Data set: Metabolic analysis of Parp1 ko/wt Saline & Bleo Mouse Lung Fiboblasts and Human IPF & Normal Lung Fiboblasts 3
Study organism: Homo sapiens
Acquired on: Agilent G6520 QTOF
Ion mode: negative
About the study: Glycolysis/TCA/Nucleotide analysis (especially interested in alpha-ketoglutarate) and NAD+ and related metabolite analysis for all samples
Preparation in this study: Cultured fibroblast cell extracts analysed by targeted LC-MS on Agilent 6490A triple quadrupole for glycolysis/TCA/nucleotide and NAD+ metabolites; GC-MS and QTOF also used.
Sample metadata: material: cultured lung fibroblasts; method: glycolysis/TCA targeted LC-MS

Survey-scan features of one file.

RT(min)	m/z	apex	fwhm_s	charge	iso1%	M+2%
4.65	267.232	6.1e3	34	-	-	-
4.65	857.517	5.0e3	41	-	-	-
4.65	296.134	2.9e3	37	-	-	-
4.66	270.251	2.0e3	21	-	-	-
4.68	277.216	3.7e3	33	-	-	-
4.70	861.547	2.5e3	49	1	51	-
4.71	271.229	2.6e3	33	-	-	-
4.75	255.232	1.6e5	34	1	18	2
4.75	858.521	2.7e3	40	-	-	-
4.80	151.054	1.6e3	12	-	-	-
4.81	311.162	3.5e3	13	-	-	-
4.83	251.200	2.9e3	30	-	-	-
4.83	859.530	2.3e3	45	-	-	-
4.86	253.216	2.4e4	34	1	21	-
4.86	250.188	1.6e3	19	-	-	-
4.88	351.219	2.1e3	35	-	-	-
4.90	241.216	1.1e4	36	-	-	-
4.90	168.066	8.3e3	50	-	-	-
4.90	297.245	2.5e3	29	-	-	-
4.90	150.052	2.2e3	55	-	-	-
4.95	285.103	2.3e3	11	-	-	-
4.95	157.036	2.1e3	61	-	-	-
4.95	247.170	1.7e3	32	-	-	-
4.95	556.275	1.7e3	18	-	-	-
4.96	187.006	3.6e3	26	-	-	-
4.98	249.185	7.8e3	32	1	20	-
5.00	242.219	2.2e3	36	-	-	-
5.03	193.053	1.7e3	129	-	-	-
5.05	556.274	2.1e3	20	-	-	-
5.10	555.271	5.9e3	38	-	-	-
5.11	172.990	2.8e3	14	-	-	-
5.11	557.284	1.8e3	38	1	35	-
5.13	227.201	1.8e4	36	-	-	-
5.18	509.286	3.5e3	41	1	23	-
5.21	482.173	6.3e3	43	-	-	-
5.21	228.204	3.5e3	37	-	-	-
5.23	354.050	1.7e3	35	-	-	-
5.25	172.986	2.4e3	5	-	-	-
5.25	115.072	1.7e3	61	-	-	-
5.28	353.047	7.3e3	33	-	-	-
5.30	88.040	3.6e3	44	-	-	-
5.35	239.076	2.1e3	117	-	-	-
5.36	483.176	2.3e3	43	-	-	-
5.38	213.185	4.1e3	44	-	-	-
5.40	117.074	3.6e3	76	-	-	-
5.40	299.257	3.1e3	48	-	-	-
5.40	249.034	2.3e3	16	-	-	-
5.41	151.042	2.1e3	32	-	-	-
5.46	248.972	1.2e4	345	-	-	-
5.53	299.201	2.5e3	39	-	-	-
5.56	116.071	4.0e4	84	-	-	-
5.66	433.331	1.8e3	80	-	-	-
5.70	199.169	4.6e3	50	-	-	-
5.70	293.176	2.6e3	77	-	-	-
5.71	114.055	1.5e4	82	-	-	-
5.75	249.034	3.0e3	22	-	-	-
5.85	241.213	2.0e3	9	-	-	-
5.86	282.083	3.0e3	83	-	-	-
5.98	217.021	4.8e3	33	-	-	-
6.00	249.031	3.1e3	39	-	-	-
6.01	115.071	1.8e3	65	-	-	-
6.08	185.153	2.3e3	60	-	-	-
6.15	203.082	3.1e4	59	1	15	2
6.18	377.085	2.3e3	83	-	-	-
6.23	164.071	8.7e4	78	1	11	-
6.23	249.032	3.2e3	13	-	-	-
6.23	241.217	1.6e3	6	-	-	-
6.30	172.957	1.7e3	74	-	-	-
6.41	147.044	5.6e3	75	-	-	-
6.65	148.043	1.7e4	98	-	-	-
6.68	172.956	1.9e3	8	-	-	-
6.78	193.053	1.9e3	76	-	-	-
6.86	249.034	4.2e3	117	-	-	-
6.91	241.216	1.6e3	44	-	-	-
6.96	1040.037	8.5e4	4	1	28	6
6.96	151.052	2.9e3	8	-	-	-
7.00	171.138	3.7e3	113	-	-	-
7.06	247.040	7.9e3	154	-	-	-
7.33	134.894	1.8e3	68	-	-	-
7.41	135.030	1.5e4	64	-	-	-
7.41	208.072	1.6e3	88	-	-	-
7.50	157.122	1.1e4	68	-	-	-
7.50	285.100	2.5e3	367	-	-	-
7.58	134.895	1.8e3	9	-	-	-
7.70	217.007	3.2e3	41	-	-	-
7.75	134.893	1.8e3	33	-	-	-
7.80	193.053	2.0e3	92	-	-	-
7.80	176.044	1.7e3	173	-	-	-
7.85	805.984	1.1e5	15	-	-	-
7.85	1040.038	1.0e5	5	1	26	5
7.85	261.059	9.1e3	11	1	14	-
7.85	807.988	2.7e3	17	-	-	-
7.85	897.018	1.8e3	15	-	-	-
7.86	151.053	5.1e3	12	-	-	-
7.86	1072.056	1.6e3	6	-	-	-
7.90	207.069	8.1e3	423	-	-	-
7.91	143.107	4.7e3	22	1	12	-
7.91	172.957	2.0e3	161	-	-	-
7.91	229.133	1.8e3	14	-	-	-
7.95	119.036	2.9e5	25	1	7	1
7.95	996.011	2.2e5	17	1	22	4
7.95	966.995	2.1e4	32	1	19	-
7.95	982.995	1.8e4	18	-	-	-
7.95	727.991	1.8e4	16	1	15	3
7.95	940.000	1.1e4	25	1	20	4
7.95	855.976	1.1e4	25	-	-	-
7.95	896.016	7.9e3	15	-	-	-
7.95	827.985	6.0e3	16	1	18	-
7.95	581.957	4.0e3	22	1	15	-
7.95	959.979	3.8e3	14	-	-	-
7.95	857.974	3.5e3	54	1	21	-
7.95	706.992	3.1e3	18	-	-	-
7.95	1033.986	2.9e3	369	-	-	-
7.95	605.996	2.8e3	25	1	18	-
7.95	715.971	2.2e3	19	-	-	-
7.95	1005.971	2.2e3	34	1	35	-
7.95	281.247	1.9e3	59	1	31	-
7.95	253.217	1.8e3	61	-	-	-
7.95	755.983	1.8e3	361	1	30	-
7.95	693.970	1.8e3	50	-	-	-
7.95	1176.232	1.7e3	16	1	40	-
7.95	978.975	1.7e3	17	-	-	-
7.95	351.032	1.7e3	16	-	-	-
7.96	130.052	4.6e3	117	-	-	-
7.98	129.055	3.7e4	17	-	-	-
8.00	599.318	2.2e4	17	-	-	-
8.00	165.978	6.8e3	14	1	9	12
8.01	983.995	3.2e3	25	-	-	-
8.03	1050.058	2.1e3	26	1	36	-
8.03	284.267	2.0e3	87	-	-	-
8.05	323.106	2.3e4	14	1	21	8
8.05	600.321	6.7e3	19	1	25	8
8.05	245.129	3.3e3	14	-	-	-
8.05	498.287	2.6e3	17	1	38	16
8.05	359.083	1.9e3	12	-	-	-
8.08	175.042	1.1e4	415	-	-	-
8.10	329.190	1.9e4	15	1	20	8
8.10	343.087	1.7e4	23	1	20	42
8.10	615.229	6.3e3	15	1	32	16
8.10	229.135	4.7e3	20	1	20	-
8.10	137.024	1.7e3	18	-	-	-
8.10	664.416	1.6e3	18	-	-	-
8.11	307.111	6.4e4	21	1	19	6
8.13	619.287	6.4e3	16	1	37	15
8.13	597.302	3.0e3	16	1	36	-
8.20	370.106	1.3e4	10	1	17	9
8.20	61.988	4.0e3	10	-	-	-
8.21	333.091	1.9e3	12	-	-	-
8.25	129.088	4.1e3	9	-	-	-
8.26	187.131	2.4e3	17	-	-	-
8.30	261.061	2.5e3	12	-	-	-
8.31	115.039	4.7e3	14	-	-	-
8.33	838.557	1.0e4	18	1	52	-
8.33	315.175	2.0e3	13	-	-	-
8.35	834.527	1.5e4	15	1	48	-
8.35	836.542	1.2e4	15	1	44	-
8.38	840.568	2.0e3	19	-	-	-
8.40	810.528	3.2e4	17	1	50	-
8.40	808.511	4.4e3	17	-	-	-
8.41	812.540	1.6e4	19	1	45	19
8.43	806.494	1.7e3	18	1	47	-
8.45	809.514	2.3e3	19	-	-	-
8.46	281.247	1.7e3	109	-	-	-
8.48	691.975	3.1e3	47	-	-	-
8.48	171.102	2.8e3	25	-	-	-
8.48	145.086	2.2e3	16	-	-	-
8.48	241.216	2.0e3	95	-	-	-
8.50	691.970	1.6e3	8	-	-	-
8.51	115.075	3.7e3	19	-	-	-
8.53	782.495	2.3e3	21	1	57	-
8.56	788.542	4.2e4	30	1	42	13
8.56	786.527	2.5e4	22	1	47	-
8.56	784.510	4.1e3	18	1	41	-
8.58	217.003	3.4e3	43	-	-	-
8.58	131.071	3.1e3	16	-	-	-
8.58	279.080	2.3e3	16	-	-	-
8.63	371.059	3.2e3	16	1	22	-
8.65	758.495	4.8e3	22	-	-	-
8.66	760.511	2.8e4	24	1	46	16
8.66	774.527	5.6e3	34	1	48	19
8.70	759.499	2.2e3	22	-	-	-
8.70	772.511	1.7e3	23	-	-	-
8.73	242.175	1.7e4	16	1	15	3
8.76	746.496	2.6e3	22	1	53	-
8.78	732.481	5.9e3	19	1	39	28
8.80	236.092	2.6e3	18	-	-	-
8.86	192.065	3.4e4	16	1	14	-
8.91	448.304	4.5e3	15	1	39	-
8.91	285.100	2.2e3	86	1	30	-
8.93	202.107	2.6e3	20	-	-	-
8.93	305.041	2.4e3	19	-	-	-
8.98	267.072	3.2e4	37	1	15	-
8.98	303.049	5.3e3	28	-	-	-
9.00	181.069	1.2e4	28	-	-	-
9.03	247.040	7.0e3	53	-	-	-
9.05	180.066	1.1e5	31	-	-	-
9.05	249.032	3.6e3	35	-	-	-
9.08	163.039	3.2e3	24	-	-	-
9.11	193.058	1.9e3	8	-	-	-
9.13	176.038	1.2e4	21	1	13	-
9.13	158.081	1.8e3	24	-	-	-
9.26	181.965	1.9e3	33	-	-	-
9.33	121.030	3.6e3	17	1	15	-
9.36	249.023	4.5e3	20	-	-	-
9.38	124.007	1.0e5	26	-	-	-
9.40	126.003	5.5e3	28	-	-	-
9.40	190.054	3.7e3	17	-	-	-
9.40	220.064	1.7e3	17	-	-	-
9.41	286.976	2.3e3	25	-	-	-
9.43	125.009	3.9e3	25	-	-	-
9.43	271.003	3.7e3	24	-	-	-
9.53	261.056	1.9e3	10	-	-	-
9.56	292.058	2.0e3	31	-	-	-
9.61	166.017	4.5e3	19	-	-	-
9.63	178.050	3.1e3	20	-	-	-
9.68	217.003	4.4e3	111	-	-	-
9.76	74.024	7.3e3	35	-	-	-
9.78	118.050	4.9e4	38	-	-	-
9.81	286.101	2.5e3	32	-	-	-
9.83	984.003	1.7e3	11	-	-	-
9.85	171.137	1.6e3	73	-	-	-
9.86	174.087	1.7e3	36	-	-	-
9.93	329.086	4.2e3	30	-	-	-
9.98	147.065	5.3e3	45	-	-	-
10.01	983.998	1.7e3	64	-	-	-
10.05	227.069	2.5e3	9	-	-	-
10.06	127.050	4.7e4	48	-	-	-
10.06	146.064	3.8e4	46	-	-	-
10.10	218.994	2.6e3	52	-	-	-
10.11	109.040	4.8e3	40	-	-	-
10.13	145.061	5.8e5	48	-	-	-
10.13	128.036	1.7e4	55	-	-	-
10.13	313.111	8.6e3	28	1	16	-
10.13	203.019	7.6e3	56	-	-	-
10.13	227.065	1.8e3	49	-	-	-
10.20	205.017	2.8e3	51	-	-	-
10.61	328.150	2.2e3	14	-	-	-
10.61	248.043	1.9e3	31	-	-	-
10.63	261.056	4.3e3	32	-	-	-
10.65	215.035	1.7e3	20	-	-	-
10.68	249.036	5.5e3	32	-	-	-
10.68	218.103	4.2e3	16	-	-	-
10.68	217.005	3.8e3	20	-	-	-
10.71	247.040	1.2e4	30	-	-	-
10.78	154.061	7.0e4	26	1	9	1
10.78	202.052	2.8e4	10	-	-	-
10.78	201.056	7.2e3	10	-	-	-
10.78	270.975	2.0e3	21	-	-	-
10.80	309.081	3.5e3	6	-	-	-
10.81	216.067	7.8e3	13	-	-	-
10.81	215.063	2.8e3	8	-	-	-
10.81	755.981	1.6e3	50	-	-	-
10.83	221.011	5.5e4	12	1	12	-
10.83	298.988	2.2e4	9	1	18	11
10.83	293.032	8.3e3	6	1	15	-
10.83	131.045	7.9e3	18	-	-	-
10.83	148.989	5.1e3	11	1	11	-
10.83	236.060	3.3e3	14	-	-	-
10.86	115.021	4.2e3	16	-	-	-
10.86	236.058	3.6e3	12	-	-	-
10.90	114.023	1.8e3	15	-	-	-
10.91	1010.025	4.1e4	15	1	26	5
10.91	524.297	5.9e3	15	1	31	-
10.91	89.024	2.3e3	12	-	-	-
10.93	187.041	6.2e4	12	1	8	-
10.93	186.044	1.3e4	12	-	-	-
10.93	214.048	5.8e3	28	-	-	-
10.93	223.014	2.1e3	9	-	-	-
10.93	171.026	2.0e3	16	-	-	-
11.05	190.071	4.3e3	15	-	-	-
11.05	137.035	3.0e3	14	-	-	-
11.05	181.050	2.4e3	13	-	-	-
11.06	134.894	1.6e3	104	-	-	-
11.08	199.073	1.7e3	5	-	-	-
11.11	189.039	3.6e3	14	-	-	-
11.11	522.280	1.7e3	16	-	-	-
11.15	199.070	1.9e3	7	-	-	-
11.16	322.076	3.0e3	16	1	20	-
11.20	146.078	5.6e3	14	-	-	-
11.21	254.079	8.1e3	17	1	15	37
11.23	218.102	1.1e5	18	1	11	2
11.23	88.040	1.8e3	17	-	-	-
11.26	437.211	4.2e3	12	-	-	-
11.30	347.143	2.3e3	13	-	-	-
11.35	128.034	1.9e5	17	1	6	-
11.38	279.060	2.1e3	11	-	-	-
11.41	340.105	2.0e3	17	1	21	-
11.43	185.993	3.4e3	20	-	-	-
11.55	249.032	2.2e3	25	-	-	-
11.56	173.057	1.7e3	16	-	-	-
11.58	146.046	1.2e4	15	1	8	-
11.61	219.102	1.8e3	11	-	-	-
11.63	192.033	6.9e3	17	-	-	-
11.66	261.056	1.8e3	17	-	-	-
11.68	256.235	2.1e3	386	-	-	-
11.71	217.082	6.2e3	14	-	-	-
11.75	187.073	2.6e3	16	-	-	-
11.76	211.000	1.8e3	16	-	-	-
11.95	135.029	1.1e4	18	1	7	-
12.23	280.976	1.6e3	18	-	-	-
12.26	345.015	2.0e3	11	-	-	-
12.41	142.020	4.4e3	94	-	-	-
12.43	92.927	2.2e3	134	-	-	-
12.43	304.939	1.7e3	20	-	-	-
12.45	173.103	5.2e3	55	-	-	-
12.45	165.040	1.7e3	38	-	-	-
12.49	181.008	2.3e3	81	-	-	-
12.49	304.938	1.9e3	54	-	-	-
12.51	246.980	2.8e3	43	-	-	-
12.54	328.982	2.1e3	50	-	-	-
12.56	59.014	1.9e4	105	-	-	-
12.56	222.936	1.7e3	48	-	-	-
12.56	263.012	1.6e3	50	-	-	-
12.60	116.971	8.4e3	82	-	-	-
12.61	131.082	1.7e3	43	-	-	-
12.63	223.019	5.6e3	81	-	-	-
12.63	345.013	2.7e3	56	-	-	-
12.66	320.970	1.9e3	59	-	-	-
12.73	305.021	7.0e3	65	1	12	-
12.74	387.023	3.9e3	55	1	15	-
12.74	118.969	3.1e3	76	-	-	-
12.78	195.050	2.3e3	55	-	-	-
12.78	362.978	1.9e3	59	-	-	-
12.81	247.037	1.7e3	24	-	-	-
12.83	141.016	8.8e4	98	-	-	-
12.89	280.976	1.7e3	55	-	-	-
13.08	246.980	2.5e3	45	-	-	-
13.26	176.983	4.6e3	139	-	-	-
13.29	273.629	2.3e3	18	-	-	-
13.33	151.026	3.6e3	21	1	11	-
13.34	273.126	5.5e3	22	-	-	-
13.59	305.021	2.6e3	25	1	18	-
13.61	152.938	2.2e3	156	-	-	-
13.89	227.101	2.0e3	35	-	-	-
13.98	145.097	8.2e3	53	-	-	-
14.09	154.944	1.9e3	70	-	-	-
14.24	247.040	3.1e3	38	-	-	-
14.34	232.923	2.7e3	49	-	-	-
14.34	305.021	1.8e3	10	-	-	-
14.34	286.910	1.7e3	31	-	-	-
14.41	167.020	2.4e3	17	-	-	-
14.44	959.983	1.7e3	23	-	-	-
14.46	249.031	1.7e3	24	-	-	-
14.49	247.041	4.0e3	20	-	-	-
14.54	154.011	4.6e3	14	-	-	-
14.54	211.969	2.4e3	14	-	-	-
14.56	132.029	3.5e4	18	1	5	1
14.56	189.988	3.0e3	16	-	-	-
14.58	287.049	2.2e3	13	-	-	-
14.63	301.064	7.0e3	13	1	14	-
14.64	227.983	2.3e3	29	-	-	-
14.64	323.045	2.2e3	14	1	15	-
14.64	345.025	1.6e3	14	-	-	-
14.69	225.985	5.5e3	35	-	-	-
14.76	168.027	2.6e4	25	1	7	-
14.76	337.061	1.6e4	17	1	14	-
14.76	662.099	6.8e3	18	1	25	9
14.76	102.056	4.6e3	18	1	7	-
14.76	831.135	2.6e3	15	-	-	-
14.76	528.078	2.4e3	17	-	-	-
14.78	146.045	3.8e5	20	1	6	1
14.78	228.047	3.7e3	21	-	-	-
14.78	720.058	3.3e3	20	1	34	41
14.78	853.115	2.4e3	16	1	41	-
14.79	359.043	8.1e3	20	1	15	-
14.79	331.053	3.0e3	18	1	19	-
14.81	315.080	4.6e4	17	1	13	3
14.81	128.034	4.0e4	20	1	8	-
14.81	204.003	1.5e4	30	-	-	-
14.81	540.051	1.2e4	21	1	22	-
14.83	206.001	5.9e3	29	-	-	-
14.83	250.031	1.9e3	28	-	-	-
14.84	353.034	2.7e3	19	-	-	-
14.94	157.122	1.7e3	107	-	-	-
15.06	221.059	3.4e3	17	1	12	-
15.09	160.061	2.2e3	17	-	-	-
15.33	168.040	8.7e3	23	-	-	-
15.33	218.034	2.7e3	22	-	-	-
15.39	242.079	3.4e3	22	-	-	-
15.49	247.040	6.0e3	84	-	-	-
15.58	249.035	2.9e3	35	-	-	-
15.71	261.057	1.6e3	91	-	-	-
15.83	445.051	2.8e3	14	-	-	-
15.86	217.990	1.6e3	15	-	-	-
15.89	140.011	2.1e4	16	-	-	-
15.89	288.119	3.7e3	14	-	-	-
15.89	78.959	3.2e3	15	-	-	-
15.89	197.970	3.0e3	15	-	-	-
15.91	274.103	5.0e3	14	1	14	-
15.99	249.034	2.5e3	23	-	-	-
16.01	304.114	2.7e3	15	1	24	-
16.19	249.037	2.6e3	24	-	-	-
16.19	605.995	1.7e3	84	-	-	-
16.21	208.934	4.6e3	71	-	-	-
16.23	286.911	3.0e3	61	-	-	-
16.24	232.924	4.4e3	65	1	20	-
16.29	210.931	2.1e3	70	-	-	-
16.48	143.045	3.0e3	18	-	-	-
16.49	272.088	1.2e4	19	1	18	-
16.49	635.139	9.5e3	15	1	36	20
